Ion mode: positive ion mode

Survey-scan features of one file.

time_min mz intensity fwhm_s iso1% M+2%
3.32 254.098 5.5e2 3 - -
3.32 203.123 3.6e2 4 - -
3.32 184.111 3.6e2 3 - -
3.32 909.253 3.3e2 3 - -
3.32 308.020 3.2e2 4 19 46
3.32 862.205 2.4e2 3 36 32
3.33 207.054 4.3e2 5 19 -
3.33 998.079 2.4e2 3 37 64
3.35 130.061 4.8e2 4 14 -
3.35 369.101 2.7e2 4 24 13
3.36 504.977 4.7e2 4 22 50
3.42 249.079 5.7e2 3 - -
3.68 741.206 7.9e3 3 37 11
3.68 595.150 2.6e3 3 33 9
3.68 433.099 1.5e3 3 28 -
3.68 797.128 4.5e2 3 42 -
3.68 1537.334 2.8e2 2 69 -
3.68 651.072 2.6e2 3 30 49
3.68 763.193 2.4e2 3 38 -
3.68 530.047 2.3e2 3 25 50
3.69 769.161 3.2e2 3 82 -
3.83 330.020 6.5e2 4 15 54
3.87 399.109 9.8e2 4 25 10
3.87 534.984 8.7e2 3 25 51
3.87 160.070 8.1e2 4 19 -
3.87 237.061 6.2e2 3 18 8
3.87 319.134 3.2e2 3 - -
3.95 207.132 4.0e2 3 19 -
4.08 382.132 3.0e2 4 - -
4.11 172.091 3.1e2 3 - -
4.14 193.041 9.7e2 3 15 -
4.14 380.015 3.2e2 3 - -
4.14 164.015 3.4e2 4 13 11
4.19 235.617 4.8e2 3 - -
4.20 595.146 6.2e3 3 36 9
4.20 433.101 8.2e2 3 26 -
4.21 973.189 2.6e2 2 45 62
4.22 379.043 3.5e2 4 - -
4.41 383.133 1.1e3 3 42 10
4.49 207.132 3.2e2 3 15 -
4.51 115.961 3.2e2 88 - -
4.54 347.157 4.0e2 3 17 -
4.55 580.159 3.9e3 3 30 7
4.55 434.105 1.4e3 3 24 4
4.55 530.046 6.8e2 4 24 51
4.55 1213.233 5.5e2 3 55 41
4.55 676.102 5.5e2 4 32 47
4.55 1067.180 3.3e2 3 52 53
4.55 571.073 2.5e2 4 31 57
4.55 1792.394 2.5e2 2 - -
4.55 681.082 2.4e2 4 - -
4.73 346.990 3.8e2 3 - -
4.74 355.108 2.9e2 4 - -
4.80 541.167 6.4e2 4 27 19
4.81 903.125 2.7e2 3 49 58
4.83 805.112 3.9e2 4 - -
4.84 207.042 2.2e3 3 - -
4.84 1077.142 2.1e3 4 51 52
4.84 647.109 1.4e3 3 32 -
4.84 340.065 1.4e3 4 - -
4.84 208.064 1.2e3 5 25 -
4.84 225.066 1.1e3 4 - -
4.84 207.473 8.9e2 3 - -
4.84 1075.142 8.3e2 3 53 -
4.84 341.074 8.0e2 4 17 -
4.84 363.057 6.9e2 4 19 -
4.84 339.060 6.6e2 4 - -
4.84 703.130 6.6e2 4 37 17
4.84 1417.217 6.6e2 3 60 59
4.84 323.066 6.4e2 3 22 -
4.84 175.033 6.3e2 4 18 -
4.84 207.976 5.1e2 3 - -
4.84 681.148 3.2e2 3 35 -
4.84 1070.140 3.2e2 3 70 35
4.84 695.132 2.4e2 3 - -
4.84 373.068 2.3e2 4 - -
4.85 319.020 2.8e2 4 32 13
4.85 373.062 2.4e2 5 - -
4.85 353.007 3.7e2 6 - -
4.86 394.031 6.9e2 6 - -
4.86 438.020 4.6e2 8 24 46
4.86 396.027 3.1e2 5 - -
4.86 395.024 2.4e2 5 - -
4.88 231.970 3.2e2 9 - -
4.89 182.184 4.8e2 3 17 -
4.89 561.144 2.6e2 4 - -
4.90 207.046 2.0e3 3 - -
4.90 358.102 4.3e2 3 17 -
4.91 737.066 5.8e3 3 34 47
4.91 396.992 1.5e3 4 23 47
4.91 735.068 1.2e3 3 39 -
4.91 730.068 7.5e2 3 48 22
4.91 207.404 5.2e2 2 - -
4.91 734.062 4.9e2 3 - -
4.91 379.031 4.4e2 4 16 -
4.91 394.997 3.7e2 3 - -
4.91 207.476 3.3e2 2 - -
4.91 436.003 3.2e2 4 31 -
4.91 531.015 2.7e2 3 22 45
4.93 690.180 3.6e2 3 39 -
